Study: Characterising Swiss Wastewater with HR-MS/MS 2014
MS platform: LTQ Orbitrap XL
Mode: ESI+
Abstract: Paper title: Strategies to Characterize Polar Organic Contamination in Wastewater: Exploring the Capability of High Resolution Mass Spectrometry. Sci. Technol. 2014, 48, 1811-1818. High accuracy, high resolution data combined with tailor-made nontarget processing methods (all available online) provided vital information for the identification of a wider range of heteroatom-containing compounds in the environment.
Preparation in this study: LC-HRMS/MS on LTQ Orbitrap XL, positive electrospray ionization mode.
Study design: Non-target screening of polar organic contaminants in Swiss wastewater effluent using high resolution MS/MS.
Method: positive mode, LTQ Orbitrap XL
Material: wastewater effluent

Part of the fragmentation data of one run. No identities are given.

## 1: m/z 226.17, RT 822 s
(99.070 | 4)
(100.051 | 5)
(123.080 | 4)
(125.850 | 2)
(141.995 | 4)
(144.030 | 100)
(147.857 | 8)
(157.866 | 3)
(163.053 | 3)
(166.046 | 8)
(169.955 | 53)
(179.786 | 5)
(183.967 | 57)
(190.968 | 2)
(193.899 | 4)
(197.954 | 16)
(208.035 | 50)
(208.947 | 32)

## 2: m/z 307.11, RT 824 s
(177.158 | 7)
(193.954 | 6)
(206.137 | 22)
(209.138 | 8)
(229.153 | 7)
(231.101 | 12)
(233.046 | 5)
(247.028 | 9)
(250.897 | 100)
(261.155 | 20)
(263.049 | 5)
(265.055 | 8)
(271.175 | 12)
(275.083 | 6)
(279.026 | 9)
(288.981 | 66)
(289.947 | 42)
(291.990 | 7)

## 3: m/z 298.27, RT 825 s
(135.852 | 2)
(179.119 | 2)
(181.986 | 2)
(189.190 | 2)
(219.164 | 2)
(233.891 | 2)
(235.057 | 2)
(240.203 | 2)
(241.928 | 5)
(245.206 | 5)
(251.896 | 26)
(254.117 | 9)
(256.313 | 2)
(263.041 | 40)
(266.011 | 7)
(270.242 | 3)
(279.940 | 100)
(281.053 | 48)

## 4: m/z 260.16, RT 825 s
(98.062 | 23)
(119.027 | 13)
(140.115 | 17)
(148.942 | 16)
(153.996 | 53)
(174.876 | 45)
(176.004 | 100)
(178.226 | 19)
(204.053 | 49)
(213.002 | 11)
(214.068 | 15)
(218.157 | 16)
(224.146 | 9)
(228.287 | 11)
(232.093 | 22)
(242.123 | 90)
(242.942 | 36)
(244.954 | 24)

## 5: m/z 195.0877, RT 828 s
(88.924 | 27)
(121.022 | 15)
(125.066 | 4)
(132.936 | 20)
(135.069 | 14)
(135.958 | 4)
(136.899 | 4)
(137.867 | 79)
(138.950 | 5)
(149.004 | 22)
(150.930 | 12)
(151.874 | 4)
(152.942 | 9)
(162.966 | 28)
(165.045 | 4)
(167.102 | 14)
(176.877 | 100)
(177.983 | 7)

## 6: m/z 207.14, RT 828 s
(72.944 | 19)
(88.941 | 18)
(108.919 | 6)
(118.928 | 8)
(123.023 | 14)
(128.924 | 11)
(130.946 | 37)
(132.914 | 56)
(145.041 | 18)
(146.982 | 12)
(149.039 | 9)
(150.893 | 56)
(161.024 | 19)
(165.055 | 15)
(175.044 | 19)
(179.001 | 15)
(188.934 | 100)
(192.129 | 9)

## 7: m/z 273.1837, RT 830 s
(85.974 | 4)
(119.016 | 5)
(130.972 | 4)
(157.071 | 5)
(167.100 | 4)
(173.087 | 4)
(180.035 | 7)
(199.020 | 5)
(203.048 | 5)
(204.903 | 5)
(213.129 | 7)
(215.041 | 5)
(217.087 | 6)
(227.042 | 61)
(231.068 | 7)
(241.011 | 6)
(245.036 | 16)
(255.011 | 100)

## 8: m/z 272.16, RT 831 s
(85.931 | 58)
(111.941 | 19)
(119.036 | 15)
(145.088 | 19)
(152.134 | 8)
(166.093 | 46)
(178.975 | 100)
(180.068 | 8)
(186.999 | 74)
(198.929 | 9)
(211.037 | 10)
(212.031 | 13)
(212.961 | 8)
(226.138 | 15)
(230.180 | 21)
(237.048 | 9)
(254.094 | 43)
(255.052 | 26)

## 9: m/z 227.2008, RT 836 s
(90.915 | 3)
(108.865 | 3)
(124.964 | 4)
(135.041 | 5)
(136.987 | 3)
(138.992 | 5)
(142.972 | 3)
(157.004 | 9)
(168.935 | 4)
(169.925 | 59)
(170.853 | 11)
(181.009 | 14)
(184.966 | 20)
(191.100 | 24)
(194.933 | 18)
(195.872 | 41)
(199.049 | 7)
(208.981 | 100)

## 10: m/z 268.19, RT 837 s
(135.846 | 20)
(161.145 | 12)
(161.931 | 17)
(170.956 | 22)
(183.052 | 30)
(205.096 | 28)
(209.965 | 12)
(212.086 | 27)
(218.163 | 24)
(225.042 | 15)
(225.954 | 18)
(232.292 | 10)
(233.093 | 24)
(238.032 | 10)
(240.147 | 36)
(250.069 | 100)
(250.973 | 88)
(253.059 | 22)

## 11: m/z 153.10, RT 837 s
(55.083 | 2)
(92.953 | 5)
(95.015 | 34)
(96.963 | 10)
(107.090 | 16)
(109.054 | 16)
(111.036 | 4)
(112.083 | 2)
(120.876 | 100)
(124.040 | 9)
(134.943 | 81)
(136.029 | 16)

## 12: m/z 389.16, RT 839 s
(186.923 | 9)
(198.986 | 8)
(220.877 | 50)
(269.264 | 5)
(284.012 | 16)
(285.117 | 8)
(293.076 | 5)
(304.168 | 11)
(304.902 | 70)
(317.039 | 7)
(318.105 | 27)
(331.343 | 5)
(342.981 | 42)
(353.058 | 17)
(353.808 | 20)
(356.995 | 6)
(371.116 | 100)
(371.939 | 14)

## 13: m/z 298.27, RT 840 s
(94.978 | 3)
(157.066 | 3)
(167.849 | 3)
(183.010 | 3)
(210.111 | 4)
(214.892 | 5)
(222.102 | 3)
(232.173 | 4)
(234.059 | 3)
(251.912 | 38)
(256.228 | 3)
(262.176 | 5)
(262.926 | 15)
(266.037 | 9)
(268.232 | 3)
(270.015 | 7)
(279.908 | 100)
(280.959 | 25)

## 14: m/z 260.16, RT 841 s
(85.989 | 24)
(94.993 | 6)
(97.945 | 54)
(119.012 | 43)
(154.023 | 19)
(169.089 | 6)
(174.917 | 9)
(176.176 | 12)
(189.085 | 4)
(199.863 | 7)
(204.068 | 18)
(213.831 | 16)
(224.913 | 9)
(227.940 | 13)
(231.995 | 28)
(241.963 | 100)
(243.046 | 13)
(245.009 | 6)

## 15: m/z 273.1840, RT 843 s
(118.947 | 5)
(131.077 | 3)
(157.009 | 4)
(184.922 | 5)
(187.016 | 4)
(188.056 | 10)
(188.971 | 9)
(196.990 | 6)
(203.042 | 6)
(213.151 | 15)
(224.933 | 7)
(227.048 | 41)
(228.998 | 8)
(231.164 | 7)
(240.967 | 6)
(245.058 | 16)
(255.025 | 100)
(258.080 | 6)

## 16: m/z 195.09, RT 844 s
(82.981 | 3)
(96.919 | 4)
(123.140 | 2)
(132.983 | 40)
(134.997 | 17)
(135.954 | 5)
(137.886 | 50)
(139.083 | 6)
(149.027 | 20)
(151.027 | 9)
(151.936 | 4)
(159.159 | 3)
(162.045 | 5)
(165.100 | 3)
(166.978 | 9)
(175.007 | 3)
(176.960 | 100)
(178.052 | 5)

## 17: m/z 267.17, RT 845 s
(160.995 | 18)
(166.014 | 21)
(175.009 | 11)
(182.005 | 12)
(183.000 | 63)
(196.896 | 20)
(207.015 | 18)
(209.954 | 11)
(210.981 | 36)
(215.043 | 11)
(217.134 | 48)
(220.918 | 20)
(223.072 | 10)
(224.988 | 21)
(231.110 | 22)
(234.966 | 13)
(237.011 | 10)
(248.992 | 100)

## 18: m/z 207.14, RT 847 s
(72.925 | 11)
(88.952 | 10)
(117.071 | 6)
(119.094 | 11)
(123.081 | 6)
(129.080 | 6)
(130.883 | 22)
(132.943 | 34)
(136.944 | 81)
(145.083 | 12)
(146.862 | 16)
(149.112 | 7)
(150.953 | 50)
(161.063 | 10)
(164.946 | 7)
(175.014 | 14)
(178.957 | 7)
(189.007 | 100)

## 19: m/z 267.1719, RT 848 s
(98.878 | 22)
(162.022 | 21)
(163.969 | 19)
(182.978 | 22)
(183.992 | 30)
(191.024 | 10)
(195.005 | 21)
(197.040 | 16)
(205.093 | 14)
(211.009 | 29)
(212.049 | 47)
(218.152 | 17)
(226.005 | 32)
(232.919 | 13)
(240.048 | 31)
(250.029 | 67)
(250.989 | 100)
(252.972 | 19)

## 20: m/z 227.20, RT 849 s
(138.969 | 6)
(148.899 | 6)
(152.839 | 6)
(157.082 | 14)
(158.874 | 30)
(166.992 | 15)
(168.986 | 6)
(170.001 | 74)
(170.950 | 20)
(180.872 | 8)
(183.177 | 7)
(183.968 | 7)
(184.972 | 21)
(191.001 | 23)
(194.990 | 20)
(195.942 | 65)
(198.925 | 7)
(208.987 | 100)

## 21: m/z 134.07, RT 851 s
(72.000 | 2)
(74.083 | 2)
(88.897 | 13)
(97.913 | 20)
(101.971 | 100)
(115.944 | 8)
(118.950 | 6)

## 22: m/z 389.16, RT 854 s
(202.857 | 2)
(220.795 | 50)
(255.108 | 2)
(276.144 | 7)
(304.270 | 3)
(304.892 | 100)
(318.167 | 2)
(325.131 | 3)
(329.014 | 2)
(335.054 | 2)
(342.932 | 6)
(345.153 | 2)
(353.125 | 4)
(353.780 | 4)
(354.324 | 2)
(357.234 | 6)
(371.103 | 28)
(372.051 | 2)

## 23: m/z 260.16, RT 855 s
(85.936 | 11)
(97.922 | 24)
(116.012 | 6)
(118.882 | 20)
(136.025 | 10)
(144.915 | 5)
(172.996 | 6)
(176.154 | 11)
(184.094 | 6)
(203.959 | 11)
(214.974 | 22)
(216.860 | 8)
(218.013 | 11)
(226.932 | 8)
(228.069 | 13)
(231.951 | 9)
(242.065 | 100)
(242.932 | 26)

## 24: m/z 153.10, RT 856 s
(82.885 | 6)
(83.917 | 2)
(92.858 | 8)
(94.932 | 24)
(96.917 | 2)
(106.927 | 14)
(108.000 | 2)
(108.947 | 28)
(110.040 | 4)
(111.036 | 19)
(120.879 | 100)
(124.961 | 36)
(135.074 | 39)
(135.909 | 10)
(138.083 | 3)
(138.877 | 9)

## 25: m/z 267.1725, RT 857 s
(154.042 | 1)
(154.830 | 44)
(165.931 | 2)
(182.936 | 5)
(207.123 | 1)
(210.804 | 100)
(217.163 | 2)
(221.005 | 1)
(248.995 | 7)

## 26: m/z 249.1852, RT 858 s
(118.971 | 2)
(132.962 | 4)
(146.873 | 3)
(160.984 | 16)
(164.959 | 2)
(173.080 | 3)
(175.009 | 5)
(176.011 | 8)
(187.020 | 4)
(189.128 | 13)
(191.002 | 5)
(193.067 | 8)
(202.927 | 7)
(205.004 | 5)
(206.956 | 8)
(213.023 | 3)
(220.952 | 2)
(231.038 | 100)

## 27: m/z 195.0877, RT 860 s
(88.955 | 32)
(106.887 | 5)
(120.963 | 8)
(123.080 | 5)
(126.889 | 5)
(132.922 | 36)
(135.071 | 10)
(135.994 | 5)
(136.972 | 6)
(137.969 | 85)
(148.960 | 23)
(149.837 | 5)
(150.910 | 6)
(152.928 | 19)
(162.941 | 45)
(164.932 | 10)
(167.074 | 12)
(177.001 | 100)

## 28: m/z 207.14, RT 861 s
(72.910 | 18)
(88.948 | 20)
(109.028 | 5)
(116.881 | 6)
(130.874 | 40)
(132.950 | 43)
(135.013 | 9)
(136.976 | 38)
(145.022 | 20)
(146.971 | 14)
(149.042 | 8)
(150.908 | 62)
(161.022 | 13)
(165.107 | 13)
(174.931 | 38)
(179.007 | 9)
(188.986 | 100)
(192.008 | 11)

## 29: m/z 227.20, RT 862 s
(99.916 | 7)
(120.876 | 7)
(148.812 | 8)
(152.959 | 8)
(157.145 | 12)
(158.804 | 41)
(169.969 | 100)
(171.015 | 23)
(178.835 | 6)
(184.026 | 8)
(184.995 | 28)
(191.141 | 15)
(194.939 | 13)
(195.960 | 64)
(196.791 | 7)
(198.987 | 14)
(209.089 | 96)
(212.096 | 6)

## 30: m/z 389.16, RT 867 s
(202.908 | 3)
(220.817 | 45)
(249.270 | 1)
(276.041 | 11)
(285.058 | 3)
(304.877 | 100)
(312.189 | 1)
(326.122 | 2)
(327.129 | 2)
(333.139 | 2)
(343.017 | 6)
(345.150 | 2)
(353.196 | 5)
(354.181 | 3)
(357.193 | 6)
(371.116 | 32)
(371.959 | 3)
(380.222 | 10)

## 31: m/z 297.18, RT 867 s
(144.970 | 8)
(158.886 | 5)
(205.227 | 7)
(208.915 | 9)
(215.073 | 25)
(223.143 | 7)
(227.193 | 5)
(231.027 | 7)
(233.209 | 10)
(234.083 | 8)
(237.041 | 8)
(241.113 | 8)
(251.093 | 28)
(261.119 | 6)
(265.017 | 9)
(278.973 | 100)
(280.026 | 14)
(282.043 | 5)

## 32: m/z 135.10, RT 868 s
(88.984 | 11)
(89.942 | 7)
(92.911 | 9)
(102.939 | 100)
(107.053 | 30)
(119.018 | 11)
(120.833 | 2)

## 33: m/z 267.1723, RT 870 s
(154.864 | 36)
(210.147 | 2)
(210.892 | 100)
(249.017 | 2)

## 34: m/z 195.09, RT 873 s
(88.986 | 42)
(106.886 | 7)
(108.909 | 5)
(111.099 | 5)
(121.022 | 9)
(127.124 | 5)
(132.882 | 36)
(134.827 | 12)
(135.958 | 5)
(137.965 | 100)
(149.041 | 17)
(150.970 | 16)
(153.066 | 7)
(162.938 | 39)
(165.013 | 11)
(167.057 | 9)
(177.011 | 77)
(178.120 | 8)

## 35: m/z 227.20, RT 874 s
(126.995 | 7)
(128.955 | 6)
(142.066 | 6)
(145.033 | 5)
(149.113 | 7)
(153.111 | 7)
(157.021 | 9)
(158.890 | 25)
(167.013 | 9)
(169.885 | 100)
(170.938 | 34)
(181.808 | 5)
(183.895 | 6)
(185.043 | 48)
(191.122 | 15)
(195.048 | 28)
(195.922 | 71)
(209.092 | 80)

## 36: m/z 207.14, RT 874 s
(72.910 | 20)
(89.005 | 23)
(116.977 | 8)
(118.883 | 7)
(128.980 | 7)
(130.885 | 42)
(132.928 | 32)
(134.948 | 6)
(136.919 | 11)
(144.950 | 22)
(146.929 | 7)
(149.057 | 9)
(150.914 | 73)
(160.995 | 11)
(165.097 | 9)
(174.944 | 29)
(179.185 | 7)
(188.976 | 100)

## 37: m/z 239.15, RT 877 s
(77.984 | 20)
(118.968 | 8)
(132.883 | 27)
(149.124 | 8)
(150.968 | 11)
(161.087 | 8)
(169.044 | 8)
(179.065 | 8)
(180.957 | 8)
(182.102 | 53)
(182.948 | 18)
(195.110 | 38)
(197.068 | 60)
(203.161 | 17)
(206.946 | 47)
(209.880 | 8)
(221.132 | 100)
(224.063 | 10)

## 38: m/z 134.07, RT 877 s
(77.000 | 2)
(97.828 | 15)
(101.802 | 100)
(115.978 | 20)
(118.627 | 4)

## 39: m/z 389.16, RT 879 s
(192.176 | 3)
(220.913 | 11)
(230.956 | 3)
(233.138 | 4)
(259.175 | 4)
(283.089 | 6)
(285.108 | 20)
(298.717 | 3)
(304.922 | 52)
(319.392 | 4)
(339.115 | 5)
(343.143 | 29)
(345.128 | 17)
(353.330 | 7)
(354.175 | 6)
(356.961 | 12)
(371.128 | 100)
(371.966 | 3)

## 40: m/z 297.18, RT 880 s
(212.964 | 5)
(215.152 | 9)
(223.269 | 5)
(236.181 | 5)
(236.982 | 8)
(238.948 | 8)
(243.977 | 5)
(251.165 | 30)
(253.016 | 10)
(254.951 | 10)
(261.127 | 12)
(262.277 | 9)
(265.190 | 19)
(269.023 | 6)
(278.282 | 5)
(279.115 | 100)
(280.055 | 50)
(282.028 | 5)

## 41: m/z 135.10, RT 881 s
(88.907 | 24)
(89.987 | 75)
(92.917 | 8)
(107.045 | 100)
(116.985 | 64)

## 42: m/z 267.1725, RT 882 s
(154.820 | 43)
(210.924 | 100)
(224.806 | 1)
(249.062 | 6)

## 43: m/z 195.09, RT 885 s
(89.017 | 29)
(96.861 | 6)
(118.981 | 7)
(120.889 | 5)
(125.028 | 7)
(132.975 | 30)
(135.034 | 14)
(136.924 | 10)
(137.943 | 86)
(139.044 | 7)
(148.999 | 29)
(151.077 | 9)
(152.864 | 19)
(159.020 | 5)
(162.857 | 55)
(164.941 | 6)
(167.121 | 13)
(177.031 | 100)

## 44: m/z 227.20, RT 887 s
(108.928 | 3)
(110.946 | 3)
(126.982 | 3)
(156.936 | 6)
(158.810 | 45)
(167.066 | 8)
(169.982 | 100)
(171.060 | 23)
(180.978 | 7)
(183.026 | 7)
(184.997 | 34)
(190.991 | 18)
(195.030 | 22)
(195.907 | 63)
(197.056 | 4)
(198.837 | 7)
(208.950 | 95)
(212.127 | 7)

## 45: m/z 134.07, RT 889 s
(89.044 | 6)
(97.909 | 14)
(100.943 | 10)
(101.858 | 100)
(115.921 | 23)

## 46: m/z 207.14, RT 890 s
(73.033 | 28)
(88.901 | 35)
(116.933 | 15)
(119.148 | 8)
(122.985 | 7)
(128.980 | 7)
(130.989 | 69)
(132.948 | 56)
(137.120 | 8)
(145.045 | 47)
(146.957 | 16)
(149.047 | 13)
(150.839 | 87)
(161.043 | 19)
(165.097 | 17)
(174.977 | 56)
(179.023 | 14)
(189.072 | 100)

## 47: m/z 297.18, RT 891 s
(132.926 | 7)
(183.093 | 7)
(187.083 | 4)
(191.078 | 5)
(209.074 | 6)
(212.891 | 8)
(235.146 | 3)
(237.092 | 9)
(240.999 | 3)
(244.033 | 8)
(251.015 | 23)
(261.141 | 8)
(261.981 | 11)
(265.098 | 17)
(269.032 | 4)
(279.056 | 80)
(280.095 | 100)
(282.099 | 6)

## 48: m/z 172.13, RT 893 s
(71.944 | 5)
(73.040 | 1)
(88.999 | 17)
(95.914 | 1)
(112.092 | 4)
(114.028 | 4)
(125.933 | 4)
(127.013 | 1)
(127.982 | 7)
(138.824 | 2)
(139.832 | 100)
(143.904 | 4)
(153.852 | 20)
(154.973 | 29)
(156.877 | 1)

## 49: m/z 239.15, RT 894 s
(77.959 | 10)
(89.053 | 15)
(90.883 | 34)
(105.049 | 41)
(132.983 | 36)
(162.979 | 9)
(164.955 | 9)
(177.059 | 19)
(179.080 | 12)
(180.986 | 9)
(181.920 | 49)
(182.960 | 26)
(193.002 | 20)
(195.074 | 35)
(197.026 | 41)
(206.957 | 33)
(211.001 | 11)
(220.950 | 100)

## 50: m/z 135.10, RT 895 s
(89.959 | 24)
(102.955 | 100)
(106.864 | 8)
(116.934 | 8)

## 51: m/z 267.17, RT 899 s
(124.073 | 4)
(126.964 | 4)
(149.135 | 6)
(160.821 | 5)
(166.802 | 5)
(182.146 | 4)
(188.960 | 7)
(189.947 | 5)
(190.923 | 4)
(210.930 | 77)
(221.133 | 19)
(223.190 | 9)
(225.030 | 20)
(231.001 | 15)
(235.067 | 6)
(236.967 | 4)
(249.047 | 100)
(250.150 | 14)

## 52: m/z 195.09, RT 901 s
(88.883 | 23)
(97.007 | 6)
(107.013 | 6)
(120.988 | 4)
(127.082 | 4)
(132.904 | 37)
(135.071 | 17)
(137.931 | 79)
(139.027 | 4)
(149.069 | 18)
(150.859 | 10)
(152.115 | 7)
(153.059 | 9)
(162.918 | 62)
(167.055 | 13)
(174.823 | 5)
(177.140 | 100)
(178.028 | 5)

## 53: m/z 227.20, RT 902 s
(90.980 | 10)
(129.007 | 5)
(134.906 | 6)
(152.948 | 11)
(154.838 | 4)
(156.968 | 11)
(158.996 | 11)
(169.960 | 100)
(170.995 | 22)
(180.946 | 11)
(183.905 | 11)
(185.013 | 17)
(191.028 | 13)
(194.905 | 27)
(195.849 | 82)
(198.959 | 20)
(208.907 | 64)
(210.025 | 8)

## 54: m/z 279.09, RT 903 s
(148.861 | 55)
(163.047 | 1)
(190.997 | 1)
(195.116 | 1)
(200.889 | 30)
(204.792 | 100)
(219.136 | 1)
(222.910 | 8)
(233.062 | 3)
(237.038 | 1)
(243.153 | 2)
(246.959 | 25)
(251.143 | 1)
(261.042 | 17)
(262.014 | 1)

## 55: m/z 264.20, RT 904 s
(149.859 | 12)
(165.113 | 5)
(177.203 | 4)
(182.044 | 4)
(190.011 | 7)
(191.060 | 38)
(200.766 | 11)
(208.036 | 14)
(218.017 | 24)
(219.998 | 5)
(221.091 | 7)
(222.103 | 53)
(231.825 | 38)
(235.060 | 10)
(236.130 | 11)
(237.146 | 4)
(246.054 | 100)
(246.911 | 62)

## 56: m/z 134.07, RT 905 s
(88.078 | 10)
(100.937 | 20)
(101.902 | 100)
(115.944 | 48)
(119.917 | 3)

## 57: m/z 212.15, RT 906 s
(80.936 | 8)
(83.028 | 9)
(121.031 | 4)
(124.019 | 8)
(126.083 | 20)
(152.027 | 24)
(152.981 | 4)
(155.869 | 7)
(162.915 | 4)
(165.034 | 4)
(165.936 | 20)
(169.990 | 75)
(176.924 | 10)
(179.963 | 34)
(184.003 | 20)
(193.980 | 100)
(195.037 | 54)
(197.071 | 13)

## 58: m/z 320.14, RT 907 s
(184.087 | 6)
(205.104 | 27)
(213.948 | 12)
(227.050 | 11)
(227.992 | 6)
(242.269 | 11)
(248.092 | 7)
(254.233 | 8)
(260.289 | 9)
(261.190 | 6)
(274.076 | 36)
(275.150 | 16)
(276.148 | 7)
(284.959 | 16)
(292.181 | 7)
(302.060 | 100)
(303.045 | 56)
(304.851 | 24)

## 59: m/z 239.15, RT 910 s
(88.947 | 14)
(90.925 | 12)
(104.897 | 33)
(132.980 | 25)
(141.000 | 9)
(160.970 | 11)
(164.989 | 9)
(171.084 | 9)
(182.135 | 32)
(182.929 | 36)
(191.041 | 9)
(193.018 | 18)
(195.012 | 26)
(196.960 | 26)
(202.880 | 17)
(207.112 | 28)
(210.882 | 14)
(220.988 | 100)

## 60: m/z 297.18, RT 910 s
(122.946 | 3)
(133.001 | 7)
(144.984 | 3)
(157.055 | 3)
(168.929 | 5)
(198.955 | 4)
(215.098 | 3)
(219.197 | 3)
(237.129 | 7)
(241.076 | 8)
(251.020 | 18)
(261.074 | 9)
(262.107 | 16)
(265.061 | 11)
(269.141 | 5)
(279.069 | 100)
(280.116 | 87)
(281.029 | 4)

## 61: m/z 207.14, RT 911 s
(71.904 | 12)
(72.958 | 24)
(88.967 | 28)
(116.893 | 16)
(118.877 | 9)
(128.957 | 9)
(130.936 | 60)
(132.915 | 56)
(145.000 | 18)
(147.028 | 10)
(149.017 | 11)
(150.902 | 100)
(161.053 | 9)
(165.027 | 17)
(174.883 | 34)
(178.999 | 10)
(188.932 | 98)
(191.834 | 8)

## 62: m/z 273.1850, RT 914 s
(149.004 | 3)
(157.095 | 2)
(173.114 | 2)
(175.090 | 4)
(188.818 | 3)
(199.056 | 3)
(204.890 | 1)
(213.194 | 3)
(215.101 | 4)
(217.012 | 7)
(227.000 | 92)
(229.015 | 2)
(230.993 | 4)
(236.991 | 1)
(240.959 | 4)
(243.196 | 2)
(244.993 | 16)
(255.013 | 100)

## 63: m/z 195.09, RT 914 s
(96.879 | 8)
(106.977 | 8)
(108.923 | 3)
(125.099 | 3)
(133.059 | 23)
(135.048 | 22)
(137.088 | 5)
(137.898 | 57)
(139.131 | 10)
(149.077 | 25)
(151.008 | 11)
(151.988 | 5)
(152.914 | 18)
(162.833 | 51)
(164.852 | 7)
(166.799 | 18)
(176.923 | 100)
(179.973 | 7)

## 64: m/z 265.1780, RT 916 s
(98.892 | 14)
(154.881 | 25)
(182.144 | 5)
(182.984 | 10)
(185.017 | 13)
(191.009 | 7)
(193.044 | 6)
(195.031 | 5)
(197.044 | 5)
(206.971 | 9)
(208.977 | 8)
(210.928 | 50)
(220.966 | 11)
(223.074 | 6)
(225.110 | 14)
(235.218 | 10)
(248.949 | 100)
(249.965 | 15)

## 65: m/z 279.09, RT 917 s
(126.933 | 1)
(133.057 | 1)
(134.893 | 2)
(148.860 | 63)
(173.034 | 1)
(175.007 | 1)
(188.907 | 2)
(200.923 | 33)
(204.762 | 100)
(206.992 | 1)
(218.923 | 2)
(222.946 | 7)
(233.031 | 4)
(235.004 | 2)
(243.174 | 2)
(246.920 | 38)
(261.030 | 14)
(261.995 | 3)

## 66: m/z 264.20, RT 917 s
(145.042 | 3)
(149.010 | 3)
(180.088 | 12)
(190.944 | 23)
(199.922 | 12)
(201.038 | 3)
(204.056 | 10)
(205.783 | 5)
(207.980 | 22)
(218.926 | 23)
(222.080 | 20)
(229.158 | 5)
(231.807 | 35)
(235.938 | 14)
(237.051 | 10)
(246.072 | 100)
(247.011 | 56)
(249.837 | 11)

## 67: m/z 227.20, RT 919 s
(92.010 | 6)
(135.054 | 7)
(144.994 | 6)
(152.977 | 6)
(157.104 | 12)
(158.901 | 26)
(162.900 | 4)
(169.031 | 10)
(169.988 | 95)
(170.969 | 12)
(181.087 | 12)
(182.983 | 4)
(184.086 | 14)
(185.079 | 16)
(191.018 | 13)
(194.965 | 30)
(195.937 | 88)
(209.020 | 100)

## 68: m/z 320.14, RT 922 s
(152.040 | 6)
(165.979 | 6)
(199.236 | 4)
(205.060 | 8)
(226.103 | 5)
(236.121 | 3)
(256.179 | 13)
(274.058 | 10)
(275.161 | 7)
(278.089 | 9)
(284.284 | 4)
(285.117 | 7)
(288.162 | 7)
(289.926 | 4)
(291.155 | 7)
(302.066 | 100)
(302.929 | 13)
(316.168 | 4)

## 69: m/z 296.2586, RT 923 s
(123.024 | 2)
(166.175 | 4)
(179.197 | 2)
(190.086 | 3)
(197.840 | 2)
(212.994 | 6)
(233.143 | 4)
(234.999 | 5)
(242.058 | 9)
(244.938 | 9)
(252.060 | 25)
(253.228 | 4)
(256.100 | 4)
(262.025 | 7)
(263.042 | 29)
(265.996 | 10)
(279.978 | 100)
(280.952 | 58)

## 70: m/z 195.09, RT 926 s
(88.907 | 34)
(96.956 | 12)
(99.120 | 3)
(106.975 | 9)
(109.927 | 6)
(112.877 | 4)
(132.959 | 34)
(134.967 | 30)
(137.015 | 7)
(137.969 | 74)
(138.973 | 5)
(149.093 | 16)
(151.083 | 9)
(151.944 | 4)
(153.073 | 17)
(166.795 | 9)
(176.936 | 100)
(177.890 | 17)

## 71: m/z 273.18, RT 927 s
(159.118 | 3)
(160.824 | 3)
(170.962 | 4)
(174.899 | 5)
(185.081 | 5)
(199.047 | 16)
(200.160 | 3)
(204.858 | 4)
(217.100 | 8)
(227.067 | 49)
(229.166 | 4)
(230.906 | 4)
(237.097 | 5)
(240.948 | 29)
(243.108 | 3)
(245.011 | 9)
(255.069 | 100)
(256.105 | 6)

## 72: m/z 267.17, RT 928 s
(98.943 | 14)
(145.044 | 4)
(154.932 | 11)
(165.156 | 7)
(182.154 | 6)
(183.027 | 5)
(185.112 | 9)
(189.970 | 6)
(190.987 | 10)
(210.998 | 60)
(221.032 | 25)
(223.026 | 6)
(225.012 | 17)
(231.163 | 22)
(235.061 | 9)
(238.964 | 10)
(249.049 | 100)
(250.280 | 9)

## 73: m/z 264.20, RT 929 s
(107.070 | 2)
(126.861 | 2)
(127.956 | 3)
(134.869 | 2)
(145.036 | 2)
(154.162 | 2)
(184.030 | 2)
(190.917 | 10)
(200.200 | 4)
(205.201 | 4)
(219.110 | 17)
(222.047 | 17)
(229.146 | 9)
(231.811 | 20)
(234.752 | 2)
(236.046 | 2)
(246.088 | 48)
(246.993 | 100)

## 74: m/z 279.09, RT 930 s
(131.144 | 2)
(148.841 | 92)
(166.921 | 1)
(186.944 | 2)
(193.080 | 1)
(200.882 | 52)
(204.954 | 100)
(207.131 | 2)
(208.996 | 2)
(219.137 | 2)
(222.979 | 11)
(233.143 | 4)
(237.168 | 2)
(243.187 | 3)
(247.006 | 31)
(250.976 | 2)
(261.193 | 20)
(262.066 | 5)
